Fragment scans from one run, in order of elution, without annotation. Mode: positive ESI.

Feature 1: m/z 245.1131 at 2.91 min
70.0316 14
86.0656 6
91.0244 2
93.0403 2
98.0306 17
103.0256 9
105.0412 2
111.9989 4
120.0544 77
121.0578 5
125.0451 3
126.0528 3
131.0244 3
137.0457 4
148.0523 2
153.0430 13
154.0509 100
155.0540 6
172.0911 17
173.0933 1
217.1161 6
245.1133 6

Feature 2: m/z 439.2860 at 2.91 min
70.0317 21
84.0497 2
86.0655 14
98.0307 8
110.0435 4
120.0544 11
126.0293 9
129.0767 6
143.0941 2
167.0964 2
169.1120 2
183.1292 30
184.1322 4
195.0938 4
211.1264 16
212.1299 2
229.1385 100
230.1416 15
231.1479 2
326.1972 54
327.2007 12
328.2063 2

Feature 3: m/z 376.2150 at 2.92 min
70.0316 28
84.0496 6
86.0655 25
103.0255 6
110.0431 10
120.0543 100
121.0577 9
129.0766 13
132.0558 13
146.0363 6
159.0692 12
169.1115 6
183.1290 13
185.1448 10
187.0674 8
188.0505 13
216.0963 6
217.1173 19
229.1387 56
230.1415 10
263.1244 6
279.1571 6

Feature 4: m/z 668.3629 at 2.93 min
70.0317 9
120.0541 3
129.0770 3
167.0605 9
183.1291 6
184.0882 13
195.0583 8
201.1051 11
212.0855 53
213.0883 6
229.1027 3
229.1386 100
230.1415 13
244.1141 5
264.1205 4
309.1359 8
326.1615 6
343.1881 8
423.2181 4
427.2498 5
440.2452 29
441.2477 8

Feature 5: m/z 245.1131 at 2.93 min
70.0316 16
86.0657 9
91.0238 4
98.0309 19
103.0250 10
105.0413 3
111.9990 3
120.0543 85
121.0572 4
125.0458 2
126.0531 3
130.0416 1
131.0246 2
137.0456 4
148.0507 3
153.0430 14
154.0510 100
155.0542 5
172.0908 13
173.0934 1
217.1160 5
245.1132 6

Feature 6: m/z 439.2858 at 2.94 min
70.0317 27
71.0353 2
84.0494 2
86.0655 16
98.0308 6
110.0438 3
116.0436 14
120.0544 9
126.0292 7
129.0769 5
136.0514 2
183.1293 100
184.1325 14
211.1264 69
212.1298 9
229.1384 97
230.1418 14
324.2175 7
326.1971 31
327.2004 7
328.2102 2
439.2852 3

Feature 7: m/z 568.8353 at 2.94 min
70.0317 8
86.0654 5
120.0539 4
129.0768 10
133.0358 6
183.1300 4
198.1057 4
213.0696 15
226.1022 24
227.1057 3
229.1387 9
230.0975 100
231.1003 14
243.1215 4
326.1972 14
327.2005 3
339.1933 16
340.1960 3
440.2453 3
468.2414 25
469.2438 7
567.2604 8

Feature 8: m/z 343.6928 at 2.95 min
70.0317 56
112.0595 30
120.0538 14
127.0610 12
140.0580 8
142.0735 9
154.0746 9
155.0591 22
157.0859 17
169.0871 54
170.0896 6
183.1294 7
186.1149 24
197.0847 40
214.1126 100
215.1151 12
217.1165 17
229.1383 45
274.1410 6
294.1443 6
310.1877 6
311.1718 18

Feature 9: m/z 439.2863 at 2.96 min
70.0317 28
71.0348 1
86.0655 15
98.0308 6
110.0440 2
116.0436 17
120.0542 5
126.0293 5
129.0771 2
136.0513 2
155.1324 2
183.1293 100
184.1326 14
211.1265 69
212.1295 10
229.1385 51
230.1418 8
324.2177 6
325.2206 1
326.1971 15
327.2004 3
439.2859 3

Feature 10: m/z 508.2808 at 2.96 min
70.0317 33
120.0544 32
129.0769 16
136.0511 100
147.0895 22
155.0590 45
183.1294 43
217.1165 76
226.1387 16
229.1386 89
230.1417 17
233.1125 36
244.1505 98
245.1133 28
245.1536 14
252.1202 30
261.1095 30
326.1972 21
337.2139 86
338.2165 20
365.2102 52
366.2133 14

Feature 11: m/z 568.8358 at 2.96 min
70.0317 12
86.0654 8
120.0544 8
129.0768 13
133.0360 7
136.0515 6
183.1295 8
198.1053 5
213.0697 16
226.1024 27
229.1388 21
230.0974 100
231.0834 24
243.1199 6
284.1266 6
326.1971 25
327.2006 5
339.1937 20
360.1833 5
468.2413 29
469.2444 8
567.2614 8

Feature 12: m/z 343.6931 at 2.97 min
70.0318 56
86.0654 7
110.0433 7
112.0594 31
120.0543 18
127.0611 13
129.0771 9
140.0580 7
142.0731 7
154.0744 9
155.0592 22
157.0858 18
169.0874 56
183.1297 6
186.1151 25
197.0847 40
214.1126 100
215.1154 12
217.1161 17
229.1384 47
310.1877 6
311.1710 19

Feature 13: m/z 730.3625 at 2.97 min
70.0318 11
86.0655 4
120.0541 5
129.0771 13
147.0893 14
155.0588 5
183.1298 5
211.1265 4
217.1167 30
218.1193 5
226.1389 18
244.1150 5
244.1505 100
245.1133 8
245.1533 14
340.1236 21
341.1264 5
391.2265 5
459.2015 5
488.2842 13
489.2864 4
730.3619 73

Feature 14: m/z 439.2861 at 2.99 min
70.0318 22
86.0655 17
98.0310 5
110.0434 2
116.0436 18
120.0544 7
126.0293 5
129.0766 3
136.0512 3
155.1315 2
169.1123 4
183.1292 100
184.1325 15
197.1090 3
211.1264 71
212.1298 10
229.1385 39
230.1414 6
324.2170 7
326.1972 15
327.1990 3
439.2845 3

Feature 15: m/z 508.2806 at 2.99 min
70.0316 32
120.0543 39
129.0770 18
136.0511 100
147.0893 21
155.0591 44
183.1293 42
217.1164 73
218.1197 13
226.1388 18
229.1385 92
230.1416 17
233.1129 36
244.1505 89
245.1134 26
245.1532 16
252.1201 27
261.1094 29
326.1975 22
337.2137 76
338.2167 18
365.2101 46

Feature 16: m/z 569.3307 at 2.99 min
70.0318 13
86.0656 6
120.0542 7
129.0769 12
136.0509 8
183.1295 8
217.1166 8
226.1026 26
229.1386 13
230.0978 20
231.0816 100
232.0851 13
243.1205 6
244.1497 7
265.1043 11
326.1976 13
337.2148 7
339.1936 18
360.1831 8
365.2097 5
468.2412 28
469.2446 7

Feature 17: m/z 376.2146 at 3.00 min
70.0318 26
72.0472 6
84.0494 5
86.0655 22
103.0257 6
110.0436 12
120.0544 100
121.0578 8
129.0773 10
130.0403 7
132.0558 20
159.0695 23
166.0654 6
170.0391 16
183.1299 8
185.1457 10
187.0674 11
216.0963 6
217.1154 9
229.1381 56
230.1412 8
263.1249 6

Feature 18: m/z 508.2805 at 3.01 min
70.0315 34
86.0653 23
120.0541 67
129.0769 34
136.0510 92
147.0897 22
155.0590 52
183.1295 50
211.1263 19
217.1165 75
218.1194 14
226.1390 18
229.1384 68
233.1125 38
244.1505 100
245.1137 29
252.1200 28
261.1091 31
326.1973 44
337.2139 72
338.2173 17
365.2094 46

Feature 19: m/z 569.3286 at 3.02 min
70.0319 16
86.0655 11
120.0541 12
129.0769 15
136.0511 16
155.0589 11
183.1295 15
215.1223 18
217.1161 21
226.1022 26
229.1386 53
230.0975 15
231.0818 100
243.1192 22
244.1499 15
265.1044 23
326.1965 16
337.2137 18
339.1934 15
360.1832 15
365.2103 12
468.2409 28

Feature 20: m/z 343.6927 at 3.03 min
70.0319 63
84.0494 10
86.0654 24
110.0436 19
112.0593 34
120.0546 29
127.0613 20
129.0772 24
140.0578 10
155.0591 19
157.0863 19
158.0740 11
169.0869 58
183.0712 9
183.1289 13
186.1154 25
197.0845 40
214.1125 100
215.1163 15
217.1163 19
229.1388 48
311.1700 18

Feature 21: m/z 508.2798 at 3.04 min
70.0317 35
86.0655 26
110.0435 18
116.0435 25
120.0542 45
129.0772 25
136.0511 48
155.0593 19
157.1112 21
183.1295 100
185.1089 18
211.1265 80
217.1165 28
226.1383 15
229.1383 78
233.1133 23
244.1508 31
247.0969 16
261.1094 19
282.1682 31
326.1974 78
337.2144 23

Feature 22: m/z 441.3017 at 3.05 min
70.0318 50
84.0491 10
86.0654 43
110.0434 18
116.0436 12
120.0542 79
129.0772 19
136.0511 56
169.1126 44
183.0932 12
183.1292 100
184.1331 14
188.0516 10
197.1098 27
211.1263 66
229.1384 93
230.1419 11
231.1534 12
245.1703 13
326.1964 27
328.2127 14
342.2294 17

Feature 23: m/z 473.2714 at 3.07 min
70.0319 23
86.0659 7
110.0433 4
120.0545 16
127.0613 7
129.0769 5
155.0591 9
159.0699 3
167.0606 3
169.1120 3
183.1288 11
197.1100 3
201.1045 2
211.1265 4
217.1162 31
218.1204 6
229.1383 100
230.1414 18
245.1138 8
263.1258 5
376.2147 4
410.2448 3

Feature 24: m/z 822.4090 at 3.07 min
136.0515 10
166.0641 18
169.1125 39
197.1099 45
207.0949 9
229.1377 13
235.0921 10
244.1141 9
263.1250 62
264.1279 12
326.1610 100
327.1643 19
332.1507 16
374.1618 9
392.1743 12
397.2008 20
431.2225 9
532.2747 13
560.2695 35
561.2710 14
588.3016 39
589.3036 15

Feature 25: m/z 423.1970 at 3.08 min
70.0322 7
84.0485 6
86.0649 8
103.0252 4
110.0430 12
120.0544 100
121.0579 10
129.0769 19
132.0547 3
136.0519 4
144.0570 3
146.0365 16
156.0545 5
159.0695 11
170.0384 4
177.0816 4
183.1294 4
188.0510 61
189.0547 9
191.0984 18
205.0789 9
226.1012 3

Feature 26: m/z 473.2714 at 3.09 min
70.0317 25
84.0494 3
86.0655 8
110.0432 5
120.0543 16
127.0613 5
129.0760 7
155.0593 6
159.0692 3
167.0596 7
169.1128 4
183.1292 11
197.1091 3
201.1049 3
211.1267 3
217.1163 30
218.1193 6
229.1383 100
230.1415 17
245.1134 8
263.1256 4
376.2149 4

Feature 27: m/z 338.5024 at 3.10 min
70.0320 24
84.0495 21
86.0656 11
110.0436 100
111.0467 6
120.0543 31
129.0766 34
130.0603 17
147.0894 31
155.0695 8
167.0955 6
184.0897 6
217.1157 19
226.1110 8
226.1384 12
231.1061 9
240.1165 8
244.1507 53
245.1555 7
248.1357 8
266.1470 15
313.1750 9

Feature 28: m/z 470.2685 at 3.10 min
70.0316 16
86.0654 6
110.0433 3
120.0542 11
127.0609 3
129.0767 5
132.0766 2
136.0512 2
143.0939 2
155.0589 4
167.0603 4
183.1292 7
201.1046 3
211.1269 3
217.1160 27
218.1192 3
229.1041 2
229.1384 100
230.1417 11
245.1129 9
263.1252 4
376.2144 4

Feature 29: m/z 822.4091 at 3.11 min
70.0317 25
86.0654 26
120.0546 34
129.0772 38
136.0511 29
155.0592 22
166.0651 20
169.1131 42
171.0548 18
183.1290 22
197.1097 61
211.1268 20
229.1388 62
244.1145 50
263.1246 64
326.1616 100
341.1719 22
397.1998 19
427.2493 24
560.2694 27
588.3034 33
820.4241 17

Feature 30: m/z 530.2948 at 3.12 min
70.0317 10
120.0544 8
127.0610 35
128.0641 3
155.0589 47
156.0616 5
183.1292 5
217.1165 4
229.1385 100
230.1415 16
231.1439 1
245.1132 2
256.1299 2
274.1417 3
284.1269 8
285.1300 2
302.1382 5
303.1415 1
371.1998 1
376.2154 3
399.1954 1
530.2957 1

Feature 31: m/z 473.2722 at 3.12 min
70.0317 36
84.0496 8
86.0657 21
110.0439 10
120.0542 33
127.0607 7
129.0769 16
136.0513 6
155.0589 11
155.0957 6
169.1122 12
183.1292 23
197.1100 11
201.1044 13
211.1272 12
217.1164 38
218.1192 8
229.1383 100
230.1413 16
245.1127 10
263.1260 12
376.2159 7

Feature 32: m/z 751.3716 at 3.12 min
70.0319 32
86.0655 25
120.0544 42
129.0769 39
136.0514 46
155.0583 39
166.0643 33
169.1124 48
183.1288 43
197.1091 47
211.1266 32
229.1386 100
233.1124 48
244.1147 35
261.1096 82
263.1249 93
326.1612 61
360.1835 40
427.2480 25
489.2310 88
490.2345 28
751.3684 67

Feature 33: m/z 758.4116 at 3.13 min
70.0316 12
86.0658 9
120.0542 12
129.0771 10
155.0589 13
169.1120 17
183.1292 9
199.0897 12
211.1264 10
217.1160 25
227.0862 35
229.1023 9
229.1384 29
244.1140 45
245.1139 17
268.1515 14
344.1724 100
345.1751 19
360.1833 9
491.2465 8
588.3014 25
589.3028 11

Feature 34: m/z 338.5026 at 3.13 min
70.0316 28
84.0134 8
84.0492 23
86.0650 13
102.0266 7
110.0436 100
111.0465 10
120.0544 28
129.0771 37
130.0611 15
147.0894 25
168.0916 9
169.0755 9
211.0899 10
217.1156 14
226.1104 8
226.1389 9
231.1073 6
240.1126 7
244.1504 53
266.1493 12
313.1785 8

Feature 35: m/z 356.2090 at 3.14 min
70.0319 11
84.0134 22
84.0490 16
86.0654 100
87.0684 5
110.0434 20
112.0606 4
113.0442 5
120.0544 18
129.0408 10
129.0772 14
132.0769 19
136.0507 8
141.0427 6
141.0776 5
159.0700 4
170.0388 4
175.0989 4
183.1294 4
195.1300 10
197.1096 48
198.1123 5

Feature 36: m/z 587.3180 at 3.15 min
70.0316 35
86.0653 23
110.0436 12
120.0543 28
129.0764 24
136.0508 13
155.0586 19
169.1123 11
171.0548 16
183.1294 51
197.1097 12
211.1268 30
212.0851 41
217.1164 51
229.1384 100
230.1408 16
245.1132 14
263.1263 14
331.1665 19
342.2298 16
360.1823 12
491.2284 10

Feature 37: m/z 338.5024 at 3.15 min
70.0317 26
84.0496 19
86.0658 12
110.0436 100
120.0544 82
121.0576 7
129.0768 34
130.0609 20
141.0785 8
147.0898 26
155.0699 8
169.0763 9
177.0815 28
211.0899 9
217.1150 21
226.1113 9
226.1400 7
240.1130 7
244.1505 55
248.1361 9
266.1470 10
313.1749 8

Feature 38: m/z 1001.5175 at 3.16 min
120.0547 4
155.0589 6
229.1385 38
230.0981 12
233.1127 4
244.1139 4
261.1095 6
302.1380 5
337.2140 17
365.2101 22
366.2139 5
440.2454 4
512.2856 4
530.2941 24
531.2966 8
594.3237 40
595.3281 13
741.3957 8
744.4109 6
772.4064 17
773.4093 6
1001.5153 100

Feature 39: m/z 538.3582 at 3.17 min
70.0317 20
72.0477 4
86.0657 12
110.0433 6
120.0543 20
126.0293 5
129.0769 10
136.0515 8
169.1124 14
183.1293 49
184.1324 6
197.1097 13
211.1264 64
212.1296 9
215.1213 20
229.1384 100
230.1420 14
292.1898 3
310.2017 11
328.2130 5
495.2672 5
538.3571 6

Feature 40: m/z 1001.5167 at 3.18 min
120.0548 5
155.0597 5
183.1289 5
229.1386 28
230.0981 16
233.1132 5
261.1097 6
337.2143 21
365.2102 26
366.2120 5
427.2506 7
530.2974 15
594.3236 42
595.3256 16
741.3920 6
744.4109 7
772.4053 17
773.4086 8
984.4906 5
998.5345 5
999.5445 5
1001.5153 100

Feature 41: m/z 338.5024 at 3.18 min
70.0316 27
84.0495 29
86.0655 13
110.0435 100
111.0460 9
120.0543 71
121.0577 8
129.0768 39
130.0609 15
141.0776 8
147.0891 28
155.0706 12
177.0812 20
183.1293 9
211.0898 10
217.1158 14
226.1384 8
240.1144 9
244.1501 45
245.1524 8
266.1454 15
313.1751 8

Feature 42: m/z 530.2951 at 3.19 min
70.0318 17
86.0659 3
110.0439 3
116.0436 2
120.0542 13
127.0611 45
128.0641 3
129.0770 4
136.0514 2
155.0590 51
156.0609 6
183.1292 6
217.1166 5
229.1384 100
230.1419 15
245.1137 3
256.1307 2
274.1419 3
284.1270 8
285.1299 2
302.1382 5
376.2150 2

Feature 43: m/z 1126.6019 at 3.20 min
155.0587 2
183.1299 4
217.1162 2
244.1507 8
252.1202 2
337.2146 20
338.2174 4
365.2101 21
366.2146 4
372.1477 5
399.1962 4
454.2984 4
491.2258 2
519.2220 5
581.3444 2
608.3765 20
609.3775 6
673.2985 6
674.3050 2
852.5019 2
883.4381 2
1126.6007 100

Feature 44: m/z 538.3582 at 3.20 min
70.0315 29
86.0656 23
110.0434 12
120.0544 38
129.0772 22
136.0513 21
155.0582 7
156.0546 6
169.1119 22
183.1295 60
197.1100 21
201.1042 6
211.1264 62
212.1294 11
215.1213 28
217.1164 12
229.1384 100
230.1410 13
245.1129 7
263.1252 6
310.2018 10
479.2797 14

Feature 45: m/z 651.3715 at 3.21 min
70.0319 23
86.0651 31
110.0434 13
120.0541 34
129.0768 32
136.0509 19
183.1290 87
197.1101 15
211.1264 91
212.1297 13
217.1158 14
229.1386 23
244.1145 14
263.1248 22
280.1886 25
308.1854 20
312.1813 16
322.1656 31
330.1924 64
331.1954 17
427.2493 100
428.2514 30

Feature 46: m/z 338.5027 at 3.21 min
70.0313 29
84.0500 23
86.0662 11
110.0436 100
120.0543 47
129.0769 42
130.0614 18
139.0988 7
147.0893 28
156.0548 7
183.1295 15
211.1264 8
217.1165 17
226.1395 11
231.1080 10
240.1120 8
244.1502 54
245.1526 8
248.1375 9
249.1188 9
266.1469 12
313.1747 9

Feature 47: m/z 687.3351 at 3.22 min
70.0315 8
86.0654 6
120.0546 7
129.0771 6
167.0600 8
183.1288 9
189.0671 5
211.1268 5
212.0856 19
217.0654 21
229.1386 100
230.1416 16
263.1248 5
288.1069 9
309.1345 6
343.1879 5
360.1836 13
440.2447 20
441.2475 6
534.2172 17
647.3047 6
685.3925 10

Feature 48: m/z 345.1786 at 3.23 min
70.0318 1
84.0494 1
110.0437 4
120.0550 2
129.0770 1
215.1072 2
271.1382 3
273.1541 100
274.1581 13
275.1597 2
343.1642 1
345.1792 60

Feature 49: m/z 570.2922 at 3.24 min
70.0318 23
86.0653 8
120.0541 19
126.0291 12
129.0770 7
169.1125 25
183.1293 13
195.0939 9
197.1097 20
211.1265 11
217.1161 23
229.1383 10
245.1136 18
263.1251 100
264.1281 17
279.1580 11
360.1832 87
361.1859 23
376.2148 20
473.2717 56
474.2743 14
567.3329 12

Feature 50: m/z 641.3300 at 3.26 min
70.0318 16
86.0654 7
120.0543 47
129.0773 6
136.0514 6
181.0774 10
183.1293 100
184.1320 13
189.1041 8
209.0750 8
211.1266 26
217.1161 14
229.1391 7
245.1133 16
286.1635 46
287.1666 8
328.1552 6
330.2068 23
425.2122 12
433.2384 11
453.2079 9
538.2993 13

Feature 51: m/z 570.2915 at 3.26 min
70.0318 24
86.0657 7
98.0309 6
120.0543 17
126.0291 15
169.1122 32
183.1299 11
195.0941 10
197.1097 25
211.1259 11
217.1166 25
229.1378 9
245.1140 21
263.1251 100
264.1288 17
279.1575 15
360.1831 79
361.1857 20
376.2152 29
473.2716 72
474.2742 18
567.3325 7

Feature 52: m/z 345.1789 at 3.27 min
110.0437 2
215.1087 1
271.1378 14
272.1413 1
273.1539 100
274.1573 13
275.1588 2
343.1627 6
345.1786 56

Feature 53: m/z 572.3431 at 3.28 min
70.0318 21
120.0544 17
126.0290 11
167.0965 6
169.1122 24
183.0929 6
183.1298 11
195.0944 8
197.1096 18
211.1265 12
217.1166 21
229.1378 10
245.1135 16
263.1251 100
264.1288 16
279.1581 12
360.1831 75
361.1859 16
376.2158 18
377.2190 6
473.2718 51
474.2741 19

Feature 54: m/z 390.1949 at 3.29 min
70.0313 6
84.0133 10
84.0497 6
86.0656 26
103.0252 3
110.0439 16
120.0544 100
121.0569 9
129.0761 7
130.0406 4
132.0774 8
136.0519 4
156.0543 3
166.0644 7
183.1298 3
186.0715 10
197.1085 7
229.1161 3
231.0964 21
232.1005 3
317.1823 15
318.1866 3

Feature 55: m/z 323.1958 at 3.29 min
70.0316 32
84.0135 20
84.0494 40
86.0288 9
86.0657 25
103.0468 15
110.0436 82
112.0584 12
120.0543 100
121.0584 13
129.0767 39
130.0398 19
131.0462 31
136.0517 9
156.0563 12
159.0712 13
166.0412 10
176.0987 15
183.1281 16
231.1078 36
232.1117 13
249.1286 10

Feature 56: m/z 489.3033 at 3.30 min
70.0316 29
86.0656 24
110.0434 5
120.0542 60
121.0582 5
129.0768 6
159.0696 6
170.0383 5
183.1293 100
184.1326 14
211.1262 41
212.1296 7
217.1162 42
218.1198 8
229.1389 7
245.1130 32
245.1703 14
246.1167 7
342.2292 21
343.2320 5
358.2050 5
489.3025 6

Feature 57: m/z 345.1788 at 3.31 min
70.0309 3
84.0495 2
86.0648 2
110.0436 5
120.0546 4
129.0772 2
130.0405 1
169.0541 1
183.0709 1
215.0649 1
215.1093 1
271.1381 34
272.1434 4
273.1542 100
274.1579 13
275.1598 2
343.1636 16
345.1785 57

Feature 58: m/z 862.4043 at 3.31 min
70.0321 10
120.0546 8
166.0647 11
169.1125 32
183.1296 7
197.1098 21
229.1389 10
263.1249 100
264.1283 15
298.1644 9
326.1604 70
327.1646 11
360.1840 9
372.1470 39
373.1507 7
374.1615 7
392.1724 6
443.2247 20
471.2187 25
472.2220 7
588.3005 12
600.2657 15

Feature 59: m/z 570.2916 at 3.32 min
70.0313 34
86.0655 31
110.0434 20
120.0544 48
126.0293 14
129.0769 20
136.0514 13
169.1124 34
183.1290 23
197.1093 31
211.1273 21
217.1163 33
229.1377 26
245.1135 18
263.1249 100
264.1284 17
279.1573 15
360.1830 79
361.1845 21
376.2147 23
459.2160 29
473.2716 53

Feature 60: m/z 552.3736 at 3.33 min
70.0317 11
86.0657 7
98.0308 2
120.0542 2
126.0294 3
183.1293 37
184.1325 5
211.1264 45
212.1293 7
229.1384 100
230.1416 15
231.1439 2
306.2064 4
324.2175 9
325.2212 2
326.1971 8
327.1999 2
342.2283 5
343.2321 1
421.2757 2
439.2855 4
552.3734 7

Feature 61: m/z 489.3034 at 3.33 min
70.0317 30
86.0655 25
110.0431 8
116.0435 13
120.0542 59
121.0573 6
129.0777 9
183.1294 100
184.1324 13
211.1264 44
212.1290 7
217.1164 48
218.1197 10
229.1381 8
231.0965 8
245.1132 35
245.1706 16
246.1152 8
279.1573 6
342.2292 18
376.2129 6
489.3019 6

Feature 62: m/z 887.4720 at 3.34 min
120.0544 7
155.0593 7
183.1296 11
211.1267 9
217.1164 5
229.1380 5
233.1124 8
252.1198 9
261.1090 10
326.1971 6
337.2138 40
338.2164 7
365.2102 51
366.2129 10
408.1841 5
480.2776 58
481.2802 15
627.3500 10
744.4106 6
772.4055 15
773.4081 6
887.4705 100

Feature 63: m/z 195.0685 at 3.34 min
70.0325 3
81.0139 2
83.0290 8
93.0159 1
98.0311 2
109.0112 5
110.0436 30
111.0265 2
123.0171 13
124.0860 2
132.9340 1
138.0417 100
139.0444 5
151.0759 2
153.0434 2
154.0511 4
178.1008 1
179.1103 2
195.0689 23

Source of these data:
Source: Paenibacillus
MS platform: impact HD
Medium: Nutrient Broth
Time: 48 h
Treatment: no additive
Material: bacterial culture extract
Title: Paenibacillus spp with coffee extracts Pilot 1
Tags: Paenibacillus, Coffee
Accession: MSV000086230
